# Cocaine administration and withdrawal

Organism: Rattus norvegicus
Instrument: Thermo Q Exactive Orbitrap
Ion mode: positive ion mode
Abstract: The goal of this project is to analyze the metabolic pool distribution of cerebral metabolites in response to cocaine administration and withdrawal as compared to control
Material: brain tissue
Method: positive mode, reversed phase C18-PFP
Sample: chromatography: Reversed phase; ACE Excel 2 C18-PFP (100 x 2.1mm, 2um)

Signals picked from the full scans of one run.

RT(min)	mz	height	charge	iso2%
4.16	214.1	3.6e4	-	-
4.16	444.0	3.4e4	-	-
4.16	316.2	2.9e4	-	-
4.17	315.1	3.9e4	-	-
4.17	829.0	3.8e4	1	-
4.17	298.2	3.1e4	-	-
4.18	458.7	5.8e4	-	-
4.18	453.1	4.2e4	-	-
4.18	811.0	1.3e5	-	-
4.18	942.5	8.9e4	-	-
4.18	785.7	5.6e4	-	-
4.18	224.2	5.2e4	-	-
4.18	466.1	5.0e4	-	-
4.18	687.3	4.7e4	-	-
4.18	952.1	3.0e4	-	-
4.19	806.8	5.6e4	-	-
4.19	821.4	4.8e4	-	-
4.19	300.1	3.3e4	-	-
4.19	963.6	2.9e4	-	-
4.20	872.2	1.3e5	1	-
4.20	813.5	9.1e4	-	-
4.20	827.0	6.6e4	-	-
4.20	876.3	6.0e4	-	-
4.20	877.5	5.5e4	-	-
4.20	887.4	5.3e4	1	-
4.20	790.0	4.4e4	-	-
4.20	875.2	3.9e4	-	-
4.20	468.1	3.8e4	-	-
4.20	840.7	3.7e4	-	-
4.20	818.7	3.5e4	-	-
4.20	942.0	3.5e4	-	-
4.20	946.6	2.8e4	-	-
4.21	814.1	5.7e4	-	-
4.21	882.9	4.5e4	-	-
4.21	824.6	4.2e4	-	-
4.21	886.3	4.2e4	-	-
4.21	823.7	3.8e4	-	-
4.21	474.5	3.5e4	1	-
4.21	886.9	3.4e4	-	-
4.21	928.3	3.3e4	-	-
4.21	937.2	3.1e4	-	-
4.21	286.2	8.6e4	-	-
4.21	473.5	6.4e4	-	-
4.21	784.4	4.5e4	-	-
4.21	287.2	4.3e4	-	-
4.21	847.2	3.9e4	-	-
4.21	856.7	3.1e4	-	-
4.22	950.1	9.2e4	1	-
4.22	882.3	5.0e4	-	-
4.22	812.0	4.4e4	1	-
4.22	285.3	4.1e4	-	-
4.22	885.1	3.9e4	-	-
4.22	303.3	3.9e4	-	-
4.22	889.4	3.4e4	-	-
4.22	877.2	3.3e4	-	-
4.22	992.6	3.0e4	-	-
4.23	934.2	8.1e4	-	-
4.23	954.2	6.7e4	1	-
4.23	294.3	5.8e4	-	-
4.23	330.0	4.8e4	-	-
4.23	936.6	4.5e4	-	-
4.23	482.3	4.1e4	-	-
4.23	715.5	3.2e4	-	-
4.23	959.1	2.9e4	-	-
4.23	999.4	1.0e5	-	-
4.23	939.6	9.8e4	1	-
4.23	953.8	9.2e4	1	-
4.23	488.2	7.9e4	1	23
4.23	731.5	7.2e4	1	-
4.23	934.8	5.6e4	-	-
4.23	947.6	5.3e4	1	-
4.23	945.0	3.7e4	1	-
4.23	391.0	3.0e4	-	-
4.23	498.7	2.9e4	-	-
4.24	953.0	6.6e4	-	-
4.24	869.3	4.9e4	-	-
4.24	144.3	3.4e4	-	-
4.25	753.6	8.5e4	-	-
4.25	502.8	7.9e4	-	-
4.25	503.8	5.3e4	1	-
4.25	491.4	5.1e4	-	-
4.26	914.2	9.6e4	1	-
4.26	497.2	6.6e4	-	-
4.26	368.3	3.5e4	-	-
4.27	891.9	4.7e4	-	-
4.27	917.6	4.3e4	1	-
4.27	789.3	2.9e4	-	-
4.27	272.1	2.9e4	-	-
4.28	914.0	9.5e4	1	-
4.28	891.2	7.5e4	-	-
4.28	517.4	6.2e4	-	-
4.28	506.1	5.6e4	-	-
4.28	518.3	5.5e4	-	-
4.28	775.6	4.9e4	-	-
4.28	524.6	4.5e4	-	-
4.28	977.2	1.2e5	-	-
4.28	917.0	1.0e5	-	-
4.28	971.9	7.1e4	-	-
4.28	511.6	6.2e4	-	-
4.28	283.1	3.8e4	-	-
4.28	117.2	3.7e4	-	-
4.28	986.9	3.7e4	-	-
4.29	307.1	9.0e4	1	-
4.29	178.0	8.6e4	-	-
4.29	966.4	8.1e4	-	-
4.29	972.6	7.1e4	1	29
4.29	162.1	6.0e4	-	-
4.29	324.0	5.1e4	-	-
4.30	797.5	5.3e4	1	-
4.30	520.8	3.6e4	-	-
4.30	988.3	3.4e4	1	-
4.30	532.2	7.0e4	-	-
4.30	526.3	5.0e4	-	-
4.30	190.1	3.8e4	-	-
4.31	95.3	4.2e4	-	-
4.32	541.7	6.0e4	-	-
4.32	394.4	2.8e4	-	-
4.33	553.1	8.4e4	-	-
4.33	548.0	5.8e4	-	-
4.33	546.9	5.8e4	-	-
4.33	554.2	5.6e4	-	-
4.33	535.3	3.4e4	-	-
4.33	380.3	7.1e4	1	-
4.34	865.5	9.1e4	-	-
4.34	561.5	8.7e4	-	-
4.34	562.4	6.2e4	1	-
4.34	555.7	6.0e4	-	-
4.34	550.1	3.7e4	-	-
4.34	430.0	3.7e4	-	-
4.35	953.7	4.4e4	-	-
4.35	954.6	4.3e4	-	-
4.35	967.2	3.4e4	-	-
4.35	329.3	2.9e4	-	-
4.35	583.3	4.9e4	1	-
4.35	954.1	4.0e4	-	-
4.36	865.9	7.7e4	1	-
4.36	576.1	7.4e4	1	-
4.36	179.3	3.9e4	-	-
4.36	866.4	3.2e4	-	-
4.36	958.0	2.9e4	-	-
4.37	242.0	1.1e5	-	-
4.37	231.0	7.2e4	-	-
4.37	885.5	3.5e4	-	-
4.37	214.1	3.1e4	-	-
4.37	436.5	3.0e4	-	-
4.38	452.0	9.0e4	1	-
4.38	598.4	5.8e4	-	-
4.38	585.0	5.1e4	1	-
4.38	579.5	4.2e4	-	-
4.38	472.4	3.1e4	-	-
4.38	590.8	6.5e4	1	13
4.38	987.7	5.7e4	-	-
4.38	989.6	3.3e4	-	-
4.39	976.7	1.3e5	-	-
4.39	982.3	1.0e5	1	-
4.39	988.1	7.2e4	1	-
4.39	987.3	5.1e4	-	-
4.39	921.6	4.9e4	-	-
4.39	347.2	3.6e4	-	-
4.39	929.2	3.6e4	1	-
4.40	920.2	1.2e5	1	-
4.40	463.0	9.4e4	1	-
4.40	909.4	7.1e4	1	-
4.40	914.4	6.1e4	-	-
4.40	977.4	5.5e4	-	-
4.40	599.8	3.7e4	-	-
4.40	458.7	3.4e4	-	-
4.40	981.7	3.2e4	-	-
4.40	832.8	3.2e4	-	-
4.40	991.1	3.0e4	1	-
4.40	915.1	4.6e4	-	-
4.40	984.8	3.4e4	-	-
4.40	737.0	3.1e4	-	-
4.40	997.4	3.1e4	1	-
4.41	474.1	1.3e5	1	23
4.41	614.5	5.7e4	-	-
4.41	620.2	4.4e4	-	-
4.41	469.8	3.9e4	-	-
4.41	922.9	3.4e4	-	-
4.41	608.5	3.3e4	-	-
4.42	486.3	1.3e5	1	14
4.42	640.7	1.2e5	-	-
4.42	230.2	3.4e4	-	-
4.42	467.6	3.2e4	-	-
4.43	480.6	4.6e4	-	-
4.43	634.8	4.1e4	-	-
4.43	481.5	4.0e4	-	-
4.43	472.3	4.0e4	-	-
4.43	635.9	3.3e4	-	-
4.43	629.0	3.0e4	-	-
4.44	491.7	4.8e4	-	-
4.44	970.9	3.5e4	-	-
4.44	115.2	3.0e4	-	-
4.45	655.3	9.1e4	1	-
4.45	649.5	6.2e4	-	-
4.45	491.4	5.1e4	-	-
4.45	492.4	4.8e4	-	-
4.45	483.2	4.0e4	-	-
4.45	971.2	3.3e4	-	-
4.45	291.2	3.1e4	-	-
